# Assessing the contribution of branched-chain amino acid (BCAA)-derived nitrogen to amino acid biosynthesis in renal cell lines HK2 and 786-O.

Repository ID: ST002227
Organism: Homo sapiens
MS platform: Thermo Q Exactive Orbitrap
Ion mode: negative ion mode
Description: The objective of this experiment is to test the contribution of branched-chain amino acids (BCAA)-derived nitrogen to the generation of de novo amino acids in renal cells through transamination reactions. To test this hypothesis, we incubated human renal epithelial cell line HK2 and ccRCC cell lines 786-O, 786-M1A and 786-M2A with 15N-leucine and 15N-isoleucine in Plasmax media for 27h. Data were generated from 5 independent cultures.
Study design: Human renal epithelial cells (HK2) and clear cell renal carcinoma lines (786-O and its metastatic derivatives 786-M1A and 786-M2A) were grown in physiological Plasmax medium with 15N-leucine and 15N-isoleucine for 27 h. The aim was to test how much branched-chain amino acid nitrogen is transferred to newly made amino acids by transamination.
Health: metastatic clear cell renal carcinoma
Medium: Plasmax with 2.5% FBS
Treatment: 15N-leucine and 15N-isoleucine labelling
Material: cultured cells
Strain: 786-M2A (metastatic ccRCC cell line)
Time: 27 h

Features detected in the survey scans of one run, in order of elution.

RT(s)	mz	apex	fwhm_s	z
155	152.071	9.9e4	14	-
155	152.986	8.1e4	13	-
155	92.025	8.0e4	49	-
155	196.025	6.9e4	19	-
155	132.929	6.6e4	5	-
155	103.076	5.4e4	25	-
156	124.991	6.7e5	4	-
156	212.834	4.0e5	55	-
156	142.957	3.5e5	7	-
156	145.123	2.7e5	351	-
156	132.868	2.1e5	28	-
156	189.076	1.9e5	10	-
156	157.050	1.9e5	5	-
156	112.051	1.8e5	18	-
156	170.082	1.6e5	4	-
156	131.071	6.7e4	16	-
156	219.142	5.3e4	13	-
157	103.040	8.7e5	7	-
157	153.071	6.3e5	6	-
157	85.029	6.1e5	24	-
157	138.086	5.5e5	4	-
157	267.064	5.5e5	6	-
157	146.028	5.0e5	5	-
157	208.064	5.0e5	4	-
157	448.364	4.8e5	5	-
157	245.056	4.3e5	7	-
157	240.103	3.4e5	5	-
157	125.900	3.2e5	15	-
157	223.074	3.0e5	5	-
157	388.147	2.9e5	4	-
157	136.070	2.9e5	4	-
157	273.083	2.8e5	5	-
157	117.055	2.6e5	5	-
157	181.070	2.5e5	4	-
157	178.051	2.2e5	5	-
157	169.061	2.0e5	4	-
157	256.236	1.8e5	19	-
157	159.066	1.7e5	9	-
157	375.030	1.3e5	5	-
157	397.197	7.6e4	9	-
157	460.327	6.8e4	7	-
157	337.905	6.4e4	19	-
157	135.945	5.6e4	25	-
159	129.092	6.3e5	31	-
159	402.193	5.5e5	5	1
159	134.047	3.2e5	7	-
159	129.019	1.6e5	35	-
159	226.108	1.3e5	7	-
159	233.102	8.2e4	7	-
159	280.981	5.3e4	13	-
160	137.035	5.5e5	7	-
160	435.024	2.6e5	10	-
160	311.028	2.0e5	9	-
160	162.023	1.1e5	5	-
160	191.082	1.1e5	4	-
161	268.059	7.5e5	9	1
161	213.012	2.5e5	8	-
161	76.970	1.9e5	5	-
161	454.317	1.1e5	15	-
161	356.041	6.7e4	4	-
161	113.024	5.8e4	17	-
162	148.906	8.1e4	17	-
162	416.992	8.0e4	5	-
162	128.942	6.8e4	13	-
162	282.251	5.5e4	70	-
164	146.908	1.6e5	21	-
164	195.905	1.3e5	48	-
164	219.184	9.9e4	181	-
164	395.243	6.9e4	6	-
164	143.915	6.1e4	16	-
164	284.267	5.4e4	8	-
165	219.184	7.1e4	9	-
165	105.055	6.6e4	59	-
166	90.971	2.7e5	14	-
166	110.975	2.5e5	4	-
166	76.970	1.8e5	5	-
166	207.830	8.8e4	203	-
166	424.174	6.2e4	12	-
168	123.902	7.4e5	9	-
168	127.040	6.2e4	177	-
169	218.112	1.6e5	18	-
169	221.149	8.2e4	212	-
169	200.002	6.0e4	14	-
169	251.779	5.8e4	22	-
170	88.040	1.4e5	12	-
170	452.013	5.6e4	17	-
171	189.033	3.0e5	17	-
171	122.967	1.4e5	198	-
171	155.046	7.3e4	18	-
173	281.098	8.4e5	16	1
173	437.213	7.8e5	10	1
173	392.068	4.9e5	16	1
173	125.900	2.7e5	27	-
173	322.077	2.7e5	16	1
173	146.082	2.5e5	13	-
173	303.080	2.2e5	14	1
173	300.027	2.1e5	16	1
173	132.012	1.7e5	16	-
173	346.049	1.0e5	17	-
173	244.099	6.6e4	14	-
173	459.196	6.2e4	10	-
174	426.286	2.7e5	21	1
174	298.029	2.3e5	14	-
174	262.067	1.7e5	17	-
174	219.101	9.8e4	17	-
174	318.028	7.4e4	13	-
174	470.045	6.2e4	18	-
174	292.140	6.0e4	10	-
174	302.059	6.0e4	10	-
174	294.764	5.7e4	8	-
174	134.865	5.6e4	37	-
174	230.139	5.4e4	8	-
174	185.012	5.3e4	13	-
175	240.085	4.4e5	17	1
175	88.040	2.0e5	12	-
175	218.114	1.9e5	17	-
175	321.080	6.7e4	17	-
175	180.033	5.5e4	26	-
177	110.976	6.6e5	16	-
177	144.030	6.0e4	23	-
178	103.999	4.3e5	5	-
178	130.051	4.2e5	17	1
178	368.031	8.8e4	20	-
178	155.071	6.8e4	210	-
180	80.965	3.1e5	59	-
180	85.029	3.0e5	8	-
182	75.009	5.1e5	14	-
182	103.999	4.5e5	5	-
182	160.849	6.1e4	40	-
182	222.914	5.5e4	59	-
183	170.996	3.6e5	48	-
183	243.080	1.8e5	16	1
183	148.007	6.6e4	18	-
184	166.017	5.1e5	17	-
184	128.035	4.5e5	10	-
184	184.967	1.9e5	258	-
184	190.072	1.5e5	16	-
184	80.917	1.5e5	37	-
186	138.019	5.0e5	6	-
186	155.947	6.4e4	43	-
187	310.902	1.0e5	27	-
188	123.902	6.8e5	19	-
188	105.936	6.7e5	26	-
188	107.934	3.0e5	23	-
188	82.954	2.5e5	17	-
188	116.035	2.5e5	13	-
188	272.883	1.5e5	48	-
188	167.931	1.3e5	17	-
188	216.087	1.3e5	17	-
188	252.884	1.2e5	45	-
188	84.951	1.2e5	16	-
190	103.999	4.6e5	12	-
190	134.047	1.9e5	22	-
190	206.949	9.5e4	141	-
191	334.896	2.5e5	40	-
191	76.970	2.2e5	13	-
191	312.914	8.8e4	89	-
191	256.919	5.9e4	15	-
191	332.859	5.7e4	41	-
191	169.928	5.5e4	14	-
192	197.031	6.7e5	41	1
192	146.966	5.4e5	37	-
192	93.019	1.2e5	215	-
192	272.921	6.2e4	44	-
192	312.011	5.5e4	123	-
193	168.050	8.7e4	205	-
193	89.015	5.8e4	12	-
195	90.971	2.7e5	22	-
195	181.050	1.7e5	19	-
195	89.032	9.3e4	6	-
195	196.028	7.4e4	13	-
196	232.924	6.6e5	44	-
196	154.947	5.8e5	46	-
196	294.903	1.9e5	55	-
196	80.917	1.4e5	5	-
196	268.924	7.9e4	50	-
196	343.072	7.5e4	18	-
197	174.954	2.3e5	44	-
197	94.030	7.2e4	60	-
199	85.029	3.0e5	23	-
199	400.867	1.5e5	40	-
199	188.045	7.7e4	14	-
200	186.045	2.8e5	14	-
200	178.072	9.6e4	10	-
200	115.021	7.0e4	18	-
200	288.986	6.1e4	14	-
201	123.902	6.0e5	14	-
201	103.999	4.5e5	37	-
201	188.939	1.6e5	145	-
201	233.924	9.8e4	41	-
201	192.998	6.7e4	20	-
201	270.975	6.4e4	11	-
201	202.072	6.2e4	11	-
201	140.968	6.0e4	11	-
202	228.931	4.3e5	140	-
202	158.959	1.1e5	15	-
204	121.029	6.3e5	13	-
204	125.900	2.5e5	17	-
204	89.022	1.5e5	14	-
204	310.877	6.2e4	36	-
204	89.028	5.7e4	19	-
205	116.035	3.8e5	17	-
205	89.016	9.4e4	6	-
205	89.033	8.2e4	17	-
206	129.092	5.9e5	28	-
206	76.970	2.2e5	17	-
206	115.003	2.2e5	19	-
207	121.029	6.6e5	10	-
210	84.009	3.3e5	5	-
210	107.934	2.7e5	11	-
211	208.119	4.9e5	17	1
211	101.981	8.7e4	31	-
213	313.931	3.0e5	68	-
213	271.114	7.4e4	13	-
213	236.953	5.7e4	32	-
214	235.953	5.6e5	35	-
214	125.900	2.5e5	6	-
214	148.061	6.4e4	16	-
215	140.010	1.2e5	14	-
216	115.003	3.0e5	9	-
216	129.032	1.6e5	10	-
216	201.012	1.0e5	21	-
216	129.019	9.9e4	160	-
216	235.072	7.4e4	14	-
219	129.092	6.1e5	13	-
219	249.049	5.2e5	14	1
219	84.009	3.5e5	9	-
219	351.132	2.6e5	13	1
219	306.057	2.0e5	12	-
219	204.064	1.8e5	18	-
219	248.053	1.2e5	19	-
219	376.000	1.0e5	16	-
219	276.039	5.5e4	10	-
219	314.930	5.5e4	42	-
220	135.066	5.4e5	12	1
220	338.037	2.5e5	17	1
220	80.965	2.0e5	108	-
220	310.028	8.2e4	14	-
220	243.062	7.2e4	14	-
220	415.992	6.7e4	16	-
220	481.964	5.9e4	17	-
222	91.040	1.4e5	19	-
223	121.029	6.6e5	10	-
223	115.003	3.5e5	8	-
223	125.900	2.5e5	17	-
223	239.040	8.8e4	12	-
224	105.936	6.0e5	32	-
224	213.186	5.7e4	217	-
224	221.800	5.5e4	61	-
225	129.032	6.6e5	8	-
225	129.038	4.8e5	8	-
225	146.045	3.8e5	26	-
225	315.096	1.1e5	16	-
227	123.902	6.9e5	31	-
227	95.980	3.1e5	25	-
227	85.029	2.9e5	8	-
227	76.970	2.0e5	18	-
227	290.000	6.2e4	17	-
228	107.934	2.7e5	30	-
228	93.001	1.9e5	231	-
228	126.905	1.3e5	21	-
228	196.028	1.2e5	22	-
228	128.030	8.0e4	8	-
228	215.837	7.2e4	22	-
229	129.038	5.7e5	5	-
229	213.012	3.2e5	21	1
231	255.981	8.7e4	21	-
231	128.039	6.4e4	18	-
232	121.029	6.2e5	17	-
232	128.030	9.0e4	21	-
233	115.003	3.1e5	31	-
233	95.980	3.0e5	8	-
233	150.017	2.9e5	21	-
233	130.039	7.5e4	22	-
233	379.977	7.1e4	23	-
233	361.945	6.0e4	19	-
235	111.020	4.8e5	23	1
235	220.766	1.0e5	32	-
235	112.017	9.8e4	17	-
236	155.009	4.6e5	21	-
236	116.928	4.2e5	41	-
236	178.815	2.8e5	75	-
236	140.986	1.9e5	19	-
236	224.762	1.7e5	47	-
236	80.012	1.6e5	5	-
236	190.009	9.3e4	21	-
236	279.059	8.9e4	15	-
236	183.974	6.9e4	17	-
236	112.015	6.7e4	27	-
237	302.000	3.6e5	22	-
237	156.007	1.1e5	19	-
237	212.017	5.9e4	18	-
238	76.970	2.2e5	12	-
238	180.812	1.4e5	73	-
238	217.082	7.8e4	23	-
238	295.973	5.6e4	26	-
240	96.009	1.9e5	224	-
240	177.033	9.0e4	48	-
240	173.081	5.8e4	51	-
241	123.971	8.5e4	19	-
242	176.817	1.9e5	51	-
242	282.108	5.5e4	14	-
243	103.999	3.8e5	11	-
243	132.087	2.7e5	6	-
243	103.015	9.1e4	14	-
245	76.970	2.1e5	8	-
245	208.028	2.0e5	21	-
245	132.868	1.3e5	54	-
245	235.082	1.3e5	25	-
246	107.934	2.8e5	6	-
246	144.030	1.0e5	23	-
247	98.025	3.0e5	191	-
247	80.012	1.8e5	125	-
248	90.971	2.5e5	51	-
248	216.062	8.4e4	18	-
250	215.066	1.1e5	42	-
250	126.019	6.3e4	23	-
250	383.026	5.6e4	17	-
251	116.035	3.7e5	19	-
251	284.160	2.4e5	14	1
251	203.834	2.0e5	173	-
252	121.029	6.6e5	20	-
252	105.936	5.8e5	23	-
252	305.049	3.9e5	36	-
252	84.009	3.6e5	15	-
252	98.025	3.2e5	107	-
252	320.010	2.4e5	23	-
252	210.044	2.0e5	25	-
252	285.157	1.9e5	17	-
252	134.865	8.2e4	54	-
252	187.072	7.9e4	23	-
252	119.035	6.2e4	27	-
254	123.902	8.2e5	8	-
254	146.966	6.2e5	13	-
254	95.980	3.3e5	10	-
254	168.027	9.4e4	25	-
255	231.023	2.8e5	27	-
255	125.900	2.7e5	56	-
255	104.035	8.6e4	28	-
255	397.988	6.1e4	23	-
256	138.019	5.3e5	52	-
256	124.991	5.3e5	14	-
256	122.976	6.8e4	50	-
257	202.108	6.5e4	19	-
257	160.097	6.2e4	19	-
259	146.966	5.1e5	8	-
259	103.999	3.7e5	22	-
259	85.029	3.3e5	22	-
259	160.061	1.5e5	18	-
259	264.108	7.1e4	14	-
259	334.026	5.9e4	18	-
259	158.118	5.8e4	19	-
260	107.934	2.9e5	28	-
260	96.977	2.3e5	112	-
260	189.040	1.0e5	22	-
260	174.962	6.4e4	98	-
261	129.092	6.3e5	52	-
261	138.019	5.3e5	31	-
261	144.975	2.9e5	100	-
262	84.009	3.4e5	19	-
262	76.970	2.3e5	15	-
265	164.035	1.6e5	125	-
266	123.902	7.4e5	31	-
268	76.970	2.4e5	12	-
268	183.015	1.2e5	107	-
268	130.095	5.7e4	33	-
269	116.928	4.6e5	19	-
269	116.071	2.6e5	19	-
269	80.917	1.6e5	72	-
269	78.919	1.3e5	50	-
269	167.979	1.1e5	20	-
269	115.920	1.0e5	159	-
269	214.070	9.1e4	59	-
269	109.052	5.9e4	105	-
270	170.996	5.5e5	120	1
270	178.072	3.6e5	17	1
270	131.090	2.9e5	6	-
270	195.905	1.2e5	150	1
271	105.936	5.7e5	6	-
271	304.052	2.8e5	34	-
271	283.163	8.1e4	15	-
273	121.029	6.7e5	27	-
274	171.076	1.7e5	42	-
274	170.079	1.0e5	39	-
274	267.073	6.1e4	17	-
275	85.029	3.2e5	10	-
275	130.095	5.6e4	106	-
277	206.046	7.3e4	195	-
278	146.966	6.0e5	41	-
278	105.936	5.5e5	11	-
279	129.092	5.7e5	12	-
280	219.186	1.1e5	213	-
282	302.117	8.0e4	14	-
282	301.120	7.1e4	17	-
283	94.993	6.4e4	15	-
284	76.970	2.2e5	10	-
284	113.035	8.3e4	31	-
285	116.928	4.9e5	38	-
285	322.008	2.1e5	19	1
285	188.036	1.3e5	17	-
